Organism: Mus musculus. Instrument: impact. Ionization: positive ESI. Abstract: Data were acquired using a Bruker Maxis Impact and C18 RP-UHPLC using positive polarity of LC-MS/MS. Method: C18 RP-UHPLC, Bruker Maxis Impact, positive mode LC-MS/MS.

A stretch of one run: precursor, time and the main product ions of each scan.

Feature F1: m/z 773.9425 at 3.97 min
- 126.021:303
- 159.116:24
- 161.131:30
- 208.062:28
- 319.241:49
- 337.251:195
- 338.255:53
- 355.262:152
- 356.266:39
- 450.266:33
- 462.266:495
- 463.269:150
- 464.268:47
- 480.276:1000
- 481.280:325
- 482.278:94
- 483.281:20
- 498.287:112
- 499.289:35

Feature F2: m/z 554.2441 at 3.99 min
- 86.097:25
- 110.071:10
- 120.080:72
- 126.022:16
- 129.102:33
- 136.077:15
- 159.111:9
- 173.130:13
- 180.103:9
- 183.151:14
- 233.162:17
- 235.102:10
- 267.149:9
- 337.249:39
- 355.265:25
- 462.268:44
- 480.278:36
- 500.213:14
- 501.217:10
- 518.227:54
- 519.224:25
- 536.234:359
- 537.236:94
- 538.244:30
- 554.244:1000

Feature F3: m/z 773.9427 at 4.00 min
- 126.021:328
- 128.017:20
- 159.116:27
- 161.132:26
- 208.063:26
- 319.240:45
- 337.251:192
- 338.255:54
- 355.262:150
- 356.265:40
- 450.266:30
- 462.266:492
- 463.269:158
- 464.267:45
- 480.277:1000
- 481.280:299
- 482.277:95
- 498.287:128
- 499.291:36

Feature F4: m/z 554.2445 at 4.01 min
- 86.096:22
- 110.071:10
- 120.081:47
- 126.022:30
- 129.099:10
- 136.076:9
- 159.090:9
- 159.115:8
- 183.148:35
- 185.166:10
- 199.179:9
- 208.062:8
- 211.145:22
- 213.153:7
- 215.138:8
- 233.160:8
- 245.187:10
- 266.154:10
- 277.114:11
- 319.237:8
- 337.253:13
- 342.238:25
- 355.271:13
- 462.267:40
- 463.272:12
- 480.273:23
- 481.275:8
- 500.214:20
- 501.214:12
- 518.222:61
- 519.229:17
- 536.234:316
- 537.236:88
- 538.233:35
- 545.239:11
- 554.244:1000

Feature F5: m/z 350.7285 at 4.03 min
- 86.097:198
- 112.086:98
- 115.087:59
- 125.069:46
- 130.065:258
- 132.081:87
- 132.102:51
- 138.065:52
- 140.084:32
- 143.077:53
- 144.080:27
- 157.107:31
- 159.091:464
- 160.095:44
- 164.068:32
- 167.091:28
- 170.060:41
- 185.102:302
- 186.104:46
- 194.118:57
- 198.128:146
- 211.145:95
- 212.142:30
- 214.131:26
- 227.153:32
- 242.124:29
- 253.165:1000
- 254.169:111
- 255.146:31
- 270.192:352
- 271.187:61
- 298.167:130
- 299.219:26
- 315.194:53
- 343.185:106
- 344.237:38

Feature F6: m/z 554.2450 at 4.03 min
- 70.066:14
- 84.080:9
- 86.096:28
- 110.070:23
- 120.082:19
- 126.021:31
- 129.101:21
- 136.076:20
- 159.090:14
- 159.114:13
- 161.129:11
- 183.147:87
- 197.127:9
- 211.144:116
- 212.146:15
- 229.155:227
- 230.157:24
- 255.147:9
- 272.175:12
- 324.228:36
- 337.251:9
- 342.238:28
- 355.262:16
- 462.266:30
- 463.269:9
- 480.277:13
- 500.209:31
- 518.222:52
- 519.217:12
- 536.234:337
- 537.240:89
- 538.232:30
- 545.237:27
- 545.740:11
- 552.373:40
- 554.244:1000

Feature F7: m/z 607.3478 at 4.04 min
- 86.096:264
- 110.071:291
- 120.081:1000
- 126.022:882
- 129.102:617
- 132.103:174
- 136.075:329
- 159.091:287
- 165.056:200
- 182.082:246
- 183.149:415
- 185.101:195
- 201.121:246
- 211.143:224
- 217.140:164
- 227.149:168
- 229.102:164
- 229.150:252
- 230.111:172
- 233.163:792
- 253.165:577
- 261.158:500
- 270.189:443
- 271.185:294
- 337.252:521
- 338.254:164
- 350.726:183
- 355.264:269
- 428.274:198
- 456.267:241
- 462.264:453
- 480.273:384
- 567.342:178
- 569.353:267
- 587.364:245
- 588.372:203

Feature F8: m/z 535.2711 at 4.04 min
- 86.097:41
- 120.080:102
- 126.022:290
- 129.103:92
- 136.076:48
- 141.100:49
- 148.003:1000
- 159.090:35
- 159.116:90
- 161.133:47
- 173.131:48
- 191.115:27
- 199.147:49
- 213.165:28
- 223.149:39
- 300.131:26
- 319.245:62
- 337.250:172
- 338.256:72
- 355.262:140
- 356.264:60
- 395.256:102
- 413.266:108
- 414.264:26
- 462.266:205
- 463.269:57
- 480.277:216
- 481.277:53
- 484.248:85
- 500.219:36
- 502.258:265
- 503.261:76
- 518.225:140
- 519.225:41
- 520.267:184
- 521.274:49

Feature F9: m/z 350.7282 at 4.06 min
- 86.096:309
- 87.092:48
- 112.088:68
- 115.087:130
- 130.064:346
- 132.099:65
- 143.116:59
- 156.085:54
- 159.093:298
- 160.092:107
- 168.078:72
- 170.058:49
- 185.102:308
- 194.117:98
- 198.124:129
- 211.142:114
- 236.144:45
- 253.164:1000
- 254.166:106
- 270.193:264
- 271.190:57
- 298.167:83
- 343.180:54

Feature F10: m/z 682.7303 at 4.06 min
- 70.066:258
- 86.096:191
- 120.080:217
- 129.102:404
- 136.075:131
- 157.100:64
- 159.090:78
- 166.085:108
- 169.096:74
- 183.148:647
- 185.164:129
- 195.113:123
- 199.107:105
- 200.137:69
- 202.082:99
- 211.143:335
- 213.086:154
- 213.160:146
- 217.135:65
- 227.102:240
- 229.156:101
- 243.135:91
- 245.112:1000
- 246.119:139
- 280.128:69
- 308.194:282
- 326.167:77
- 358.196:293
- 395.190:79
- 456.284:176
- 569.365:69
- 585.827:65
- 612.348:130
- 612.684:205
- 613.021:118
- 668.426:113

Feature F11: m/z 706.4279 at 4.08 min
- 72.081:161
- 128.106:181
- 129.102:758
- 173.128:1000
- 174.131:116
- 183.112:527
- 183.149:153
- 185.091:115
- 201.123:948
- 202.127:99
- 211.143:163
- 214.118:133
- 242.186:158
- 243.108:294
- 243.171:97
- 260.196:763
- 261.199:112
- 282.180:491
- 283.183:102
- 298.175:145
- 312.128:146
- 315.165:118
- 330.140:145
- 339.238:431
- 342.178:102
- 414.235:132
- 425.214:174
- 426.269:166
- 443.225:141
- 470.332:847
- 471.336:249
- 542.292:144
- 557.364:603
- 558.367:212
- 670.448:236
- 706.428:404

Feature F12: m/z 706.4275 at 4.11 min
- 72.082:208
- 86.097:255
- 120.080:157
- 128.105:125
- 129.102:888
- 130.105:109
- 136.075:141
- 155.118:113
- 173.128:1000
- 183.113:400
- 183.149:168
- 184.113:109
- 185.092:120
- 201.123:923
- 202.125:130
- 214.118:176
- 242.186:125
- 243.107:247
- 260.197:611
- 272.127:321
- 282.181:391
- 312.130:110
- 315.164:108
- 330.137:145
- 339.238:335
- 397.212:233
- 414.237:115
- 425.220:147
- 426.272:142
- 470.333:691
- 471.333:263
- 542.296:109
- 557.363:491
- 558.362:136
- 670.450:165
- 706.427:214

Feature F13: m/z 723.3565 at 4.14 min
- 70.067:90
- 84.080:74
- 86.097:185
- 120.080:218
- 129.101:432
- 136.075:513
- 141.102:128
- 143.119:68
- 153.102:196
- 159.092:154
- 166.087:83
- 169.095:100
- 169.132:77
- 171.113:89
- 172.107:69
- 173.130:72
- 182.080:170
- 183.146:113
- 185.162:70
- 197.129:115
- 201.105:574
- 203.121:354
- 221.091:94
- 228.130:78
- 229.099:528
- 230.111:76
- 231.115:374
- 240.136:86
- 297.128:214
- 328.171:69
- 353.225:91
- 394.177:1000
- 395.181:326
- 493.246:104
- 503.278:74
- 552.227:83

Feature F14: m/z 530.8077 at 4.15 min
- 84.083:163
- 86.097:468
- 104.053:410
- 110.072:112
- 120.080:1000
- 121.085:165
- 126.021:435
- 129.102:965
- 132.102:271
- 136.075:464
- 143.120:130
- 148.004:127
- 159.089:111
- 171.113:113
- 175.088:184
- 177.102:224
- 201.123:165
- 203.085:240
- 203.115:113
- 215.137:115
- 228.132:186
- 229.117:284
- 263.139:157
- 271.176:122
- 288.136:187
- 292.164:163
- 304.169:113
- 335.238:209
- 353.249:303
- 359.173:184
- 371.255:143
- 423.209:118
- 460.252:201
- 478.258:331
- 496.271:353
- 497.270:152

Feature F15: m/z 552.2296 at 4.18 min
- 70.065:13
- 84.082:22
- 86.098:22
- 110.070:20
- 120.079:22
- 126.021:23
- 126.053:10
- 129.102:41
- 132.102:9
- 136.076:15
- 157.128:8
- 159.086:13
- 166.090:11
- 169.133:13
- 180.104:12
- 183.147:12
- 185.164:9
- 199.174:10
- 211.144:18
- 227.178:14
- 237.133:8
- 258.091:8
- 323.172:10
- 343.164:12
- 356.251:10
- 453.306:42
- 454.304:11
- 480.273:8
- 506.234:8
- 524.233:18
- 534.219:79
- 535.223:18
- 536.230:12
- 543.224:15
- 543.725:8
- 552.229:1000

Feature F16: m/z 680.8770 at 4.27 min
- 70.067:64
- 72.083:25
- 84.081:23
- 86.098:80
- 110.071:94
- 120.080:49
- 129.100:155
- 136.076:63
- 159.093:26
- 171.075:33
- 183.149:71
- 187.108:40
- 189.087:109
- 201.122:42
- 211.143:34
- 217.081:192
- 223.156:42
- 229.154:1000
- 230.157:137
- 244.091:31
- 251.150:77
- 316.150:45
- 342.243:26
- 343.163:46
- 365.195:46
- 439.289:25
- 445.193:47
- 461.286:32
- 462.283:25
- 494.238:38
- 510.263:25
- 559.236:26
- 593.301:30
- 607.321:30
- 672.318:61
- 673.323:36

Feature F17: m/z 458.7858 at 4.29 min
- 86.096:74
- 110.069:76
- 120.080:55
- 126.022:148
- 129.103:93
- 134.100:49
- 145.100:72
- 146.090:65
- 147.116:53
- 162.088:78
- 173.128:58
- 175.108:57
- 180.103:47
- 188.070:57
- 189.123:48
- 206.080:254
- 208.064:51
- 213.163:87
- 219.088:47
- 225.168:51
- 247.085:187
- 275.078:190
- 302.068:265
- 304.076:130
- 319.245:56
- 320.077:1000
- 321.080:124
- 322.086:77
- 334.092:747
- 335.099:495
- 336.104:170
- 337.251:83

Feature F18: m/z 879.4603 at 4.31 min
- 86.096:49
- 101.070:87
- 120.081:45
- 199.180:122
- 217.135:232
- 227.176:115
- 229.154:53
- 245.130:209
- 263.103:64
- 281.115:41
- 337.257:129
- 355.233:196
- 360.155:181
- 428.180:53
- 452.297:40
- 462.268:530
- 463.270:245
- 464.279:104
- 465.284:39
- 470.205:50
- 471.187:96
- 480.279:198
- 481.285:65
- 498.293:65
- 507.229:58
- 525.237:1000
- 526.239:335
- 527.241:59
- 635.280:109
- 636.271:51
- 653.295:132
- 654.282:53
- 655.299:49
- 714.402:49
- 715.377:57
- 879.461:192

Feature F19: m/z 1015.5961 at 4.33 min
- 337.253:164
- 338.255:32
- 462.267:1000
- 463.270:317
- 464.274:101
- 465.277:22
- 480.277:457
- 481.282:147
- 482.280:50
- 498.289:230
- 499.292:74
- 500.289:25
- 516.298:85
- 517.305:27

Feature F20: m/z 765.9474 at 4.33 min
- 126.021:33
- 208.063:34
- 227.143:39
- 319.243:49
- 337.253:262
- 338.256:66
- 462.268:1000
- 463.271:309
- 464.274:137
- 465.278:35
- 480.279:269
- 481.282:91
- 482.284:22
- 498.287:110
- 499.293:49
- 516.302:30

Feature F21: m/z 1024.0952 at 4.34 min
- 319.242:28
- 337.253:117
- 462.267:1000
- 463.269:168
- 464.275:59
- 480.278:411
- 481.282:98
- 482.282:27
- 498.290:227
- 499.293:60
- 500.290:24
- 516.299:76
- 517.301:21

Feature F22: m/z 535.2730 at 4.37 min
- 126.022:109
- 148.004:346
- 199.148:43
- 208.063:88
- 209.132:45
- 213.162:53
- 227.143:90
- 227.176:30
- 241.196:24
- 295.242:22
- 319.241:88
- 320.247:29
- 337.253:342
- 338.257:104
- 352.161:27
- 359.238:25
- 377.245:27
- 395.254:107
- 396.258:24
- 413.267:139
- 414.268:34
- 462.266:1000
- 463.270:283
- 464.265:67
- 480.276:110
- 481.282:26
- 484.250:198
- 485.251:41
- 498.287:23
- 500.214:141
- 501.215:41
- 502.258:106
- 503.262:38
- 518.227:116
- 519.230:26
- 520.265:85

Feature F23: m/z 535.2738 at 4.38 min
- 126.022:98
- 148.004:336
- 159.116:36
- 199.147:27
- 208.064:70
- 209.133:41
- 213.164:41
- 227.142:88
- 227.179:28
- 241.196:43
- 295.207:23
- 319.242:85
- 320.244:42
- 337.253:365
- 338.257:106
- 352.158:34
- 359.235:41
- 377.247:29
- 395.256:107
- 396.261:23
- 413.269:140
- 414.266:22
- 462.268:1000
- 463.271:270
- 464.271:65
- 480.280:103
- 481.282:31
- 484.249:256
- 485.256:38
- 500.218:117
- 501.219:53
- 502.257:142
- 503.266:34
- 518.225:71
- 519.227:38
- 520.270:92

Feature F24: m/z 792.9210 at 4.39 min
- 126.022:59
- 208.063:44
- 209.130:24
- 213.163:32
- 225.164:21
- 227.145:38
- 227.177:26
- 229.150:25
- 319.242:71
- 320.250:21
- 337.254:335
- 338.257:87
- 352.160:31
- 413.268:29
- 462.267:1000
- 463.271:359
- 464.270:138
- 465.271:34
- 480.278:165
- 481.282:73
- 498.289:69
- 499.292:28
- 500.214:347
- 501.216:115
- 502.221:37
- 502.265:37
- 518.225:102
- 519.227:27
- 520.274:35
- 521.271:29
- 536.237:43
- 538.281:124
- 539.286:33
- 554.247:142
- 555.248:47
- 560.261:54

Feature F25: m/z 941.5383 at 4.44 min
- 86.097:86
- 136.075:569
- 169.134:126
- 181.097:310
- 183.148:135
- 197.128:148
- 211.144:204
- 231.170:189
- 258.109:145
- 275.104:134
- 292.130:1000
- 293.131:106
- 310.215:89
- 324.227:91
- 404.147:102
- 421.174:614
- 422.176:199
- 441.307:292
- 462.272:135
- 559.337:94
- 615.876:135
- 616.372:96
- 617.297:165
- 672.411:89
- 730.378:199
- 730.956:201
- 731.458:220
- 731.961:89
- 787.400:89
- 795.476:105
- 825.958:228
- 826.456:192
- 826.959:83
- 882.497:130
- 882.998:152
- 941.541:936

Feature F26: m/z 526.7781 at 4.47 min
- 70.067:73
- 72.082:164
- 120.081:1000
- 121.083:199
- 129.103:188
- 141.106:84
- 166.086:422
- 167.090:72
- 169.097:228
- 199.105:183
- 201.124:84
- 217.134:514
- 218.139:103
- 219.149:442
- 220.152:100
- 227.102:562
- 228.106:72
- 245.129:496
- 246.133:97
- 247.143:261
- 248.149:65
- 265.154:78
- 300.174:78
- 316.171:77
- 318.181:108
- 326.172:165
- 327.173:66
- 374.174:123
- 392.193:67
- 415.231:134
- 443.235:68
- 445.235:129
- 471.224:169
- 491.263:115
- 524.321:76
- 525.180:65

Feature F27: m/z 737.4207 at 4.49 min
- 70.066:125
- 86.098:87
- 110.072:151
- 171.077:77
- 183.149:636
- 184.152:57
- 189.088:127
- 211.145:539
- 212.147:96
- 217.082:434
- 245.186:245
- 251.150:122
- 316.150:130
- 342.239:1000
- 343.162:54
- 343.243:212
- 365.194:80
- 405.192:67
- 445.197:69
- 461.288:74
- 461.733:124
- 462.239:59
- 478.276:54
- 494.238:72
- 510.265:90
- 552.377:65
- 559.234:86
- 566.807:114
- 567.306:82
- 607.323:91
- 615.332:216
- 615.832:177
- 616.331:62
- 671.873:77
- 672.324:133
- 706.391:58

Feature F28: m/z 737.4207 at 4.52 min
- 70.067:141
- 86.098:156
- 110.071:201
- 129.103:143
- 132.103:84
- 171.077:158
- 183.149:1000
- 184.153:148
- 189.087:239
- 211.145:623
- 212.145:76
- 217.082:503
- 235.088:92
- 245.185:224
- 251.150:183
- 252.155:76
- 316.152:144
- 342.241:901
- 343.240:217
- 346.179:122
- 365.193:130
- 445.195:80
- 461.291:99
- 461.738:102
- 462.241:87
- 494.239:83
- 510.258:106
- 552.807:91
- 553.318:83
- 559.235:86
- 566.802:127
- 567.308:75
- 607.322:85
- 615.327:222
- 615.836:142
- 672.323:163

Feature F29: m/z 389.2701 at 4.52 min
- 93.071:145
- 107.085:217
- 111.080:153
- 129.103:132
- 133.103:177
- 135.116:289
- 143.087:126
- 145.101:266
- 147.080:113
- 147.116:129
- 157.101:124
- 159.115:186
- 161.134:139
- 173.132:113
- 177.129:182
- 185.130:151
- 195.139:181
- 197.131:149
- 209.133:219
- 210.137:113
- 211.149:184
- 213.164:129
- 223.149:119
- 227.143:426
- 229.159:177
- 241.160:168
- 245.157:210
- 259.173:143
- 261.185:164
- 317.230:193
- 325.251:124
- 335.237:470
- 353.249:1000
- 354.249:176
- 371.260:635
- 372.263:172

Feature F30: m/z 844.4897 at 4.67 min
- 70.065:56
- 86.097:100
- 120.080:51
- 129.101:96
- 136.078:121
- 159.090:128
- 183.149:73
- 187.144:293
- 211.144:114
- 215.141:80
- 245.186:62
- 256.141:62
- 284.141:156
- 316.189:56
- 342.240:208
- 343.246:59
- 352.169:57
- 355.260:78
- 373.277:136
- 383.208:53
- 431.211:68
- 431.278:735
- 432.281:1000
- 433.286:328
- 434.285:45
- 435.206:67
- 449.222:308
- 449.286:166
- 450.231:80
- 450.291:136
- 451.290:59
- 487.226:43
- 552.373:48
- 635.303:89
- 769.505:62
- 844.484:78

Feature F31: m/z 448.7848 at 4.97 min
- 95.086:44
- 107.087:60
- 121.100:59
- 133.102:47
- 135.119:38
- 145.098:49
- 147.117:64
- 149.128:35
- 159.117:98
- 161.131:56
- 177.128:78
- 195.141:46
- 199.150:72
- 213.164:33
- 225.163:38
- 254.205:34
- 319.240:49
- 353.251:34
- 355.264:185
- 356.271:47
- 373.278:40
- 410.259:32
- 411.225:51
- 429.233:249
- 430.238:72
- 446.281:98
- 446.786:102
- 447.245:1000

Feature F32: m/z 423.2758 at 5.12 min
- 91.053:37
- 93.070:49
- 95.085:61
- 108.082:35
- 109.100:35
- 130.065:1000
- 131.069:115
- 133.102:40
- 135.119:26
- 143.086:37
- 145.104:70
- 147.116:94
- 149.132:51
- 150.091:49
- 157.101:26
- 159.116:54
- 161.133:31
- 168.103:356
- 169.104:42
- 171.119:53
- 173.129:44
- 180.103:319
- 181.107:61
- 199.152:69
- 207.139:35
- 235.170:30
- 293.189:55
- 294.190:38
- 323.238:46
- 341.249:91
- 342.251:38
- 351.236:86
- 367.153:33
- 369.245:27
- 405.269:127
- 406.270:43

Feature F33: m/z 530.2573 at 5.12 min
- 84.046:83
- 99.058:56
- 129.067:55
- 130.050:176
- 139.022:71
- 145.062:867
- 146.062:82
- 155.142:185
- 162.023:97
- 179.048:63
- 199.071:75
- 211.073:206
- 222.185:461
- 223.184:110
- 237.166:71
- 238.166:78
- 239.148:141
- 240.197:84
- 262.180:91
- 263.150:381
- 264.151:73
- 280.175:456
- 281.175:104
- 298.186:232
- 308.171:1000
- 309.174:230
- 315.180:83
- 346.182:81
- 366.172:55
- 383.202:100
- 401.212:227
- 402.214:70
- 437.218:108
- 455.224:204
- 456.228:91
- 481.247:96

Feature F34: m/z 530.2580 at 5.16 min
- 159.092:44
- 395.300:113
- 411.290:43
- 413.310:269
- 414.307:79
- 445.230:202
- 447.248:45
- 463.241:1000
- 464.243:144
- 481.248:159
- 482.259:51

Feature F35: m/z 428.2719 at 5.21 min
- 85.029:22
- 107.086:24
- 119.086:27
- 133.102:28
- 135.117:25
- 145.101:43
- 147.117:60
- 159.118:47
- 161.133:43
- 185.134:21
- 187.149:22
- 199.150:39
- 211.147:24
- 213.166:69
- 215.180:23
- 227.144:24
- 227.181:35
- 245.155:55
- 247.170:44
- 254.204:40
- 255.210:22
- 259.170:24
- 261.187:37
- 273.187:26
- 287.224:33
- 319.244:30
- 337.255:45
- 355.265:1000
- 356.269:249
- 357.273:26
- 373.276:106
- 374.280:23
- 393.212:22
- 411.222:112
- 412.227:34

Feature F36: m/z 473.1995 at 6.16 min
- 67.055:21
- 81.071:55
- 83.087:28
- 95.087:86
- 97.102:23
- 107.088:22
- 109.102:38
- 119.085:34
- 123.118:65
- 133.103:34
- 135.119:31
- 161.130:31
- 228.979:26
- 245.225:26
- 263.238:33
- 299.259:36
- 306.280:106
- 337.207:52
- 337.275:1000
- 473.201:103

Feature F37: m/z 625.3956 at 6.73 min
- 393.972:26
- 415.975:20
- 455.989:23
- 475.998:27
- 477.992:43
- 540.010:122
- 541.011:24
- 558.020:37
- 622.033:1000
- 623.035:247
- 625.396:327

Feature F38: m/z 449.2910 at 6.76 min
- 85.028:39
- 121.101:36
- 137.057:59
- 144.100:71
- 281.141:37
- 337.213:34
- 369.195:51
- 449.290:1000

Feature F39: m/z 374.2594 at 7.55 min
- 81.071:29
- 95.087:89
- 98.975:23
- 107.088:27
- 109.102:52
- 112.029:145
- 112.991:35
- 119.086:28
- 121.033:43
- 123.119:41
- 131.002:419
- 133.101:81
- 137.133:27
- 147.117:30
- 149.012:462
- 149.131:24
- 161.134:36
- 167.024:210
- 175.149:28
- 197.125:47
- 206.125:87
- 223.047:102
- 243.144:30
- 245.227:53
- 263.241:81
- 264.242:31
- 319.196:181
- 320.201:31
- 337.207:1000
- 337.278:27
- 338.210:206
- 339.210:38
- 355.216:212
- 356.220:41

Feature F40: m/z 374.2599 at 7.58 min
- 81.072:35
- 93.021:47
- 93.072:60
- 95.084:58
- 109.101:60
- 112.029:149
- 112.991:35
- 121.036:45
- 131.002:352
- 133.100:41
- 135.116:41
- 149.012:462
- 167.023:190
- 175.152:44
- 185.035:30
- 197.122:54
- 223.049:122
- 243.145:35
- 263.237:46
- 319.196:160
- 321.207:33
- 337.207:1000
- 338.210:193
- 339.210:40
- 355.219:116
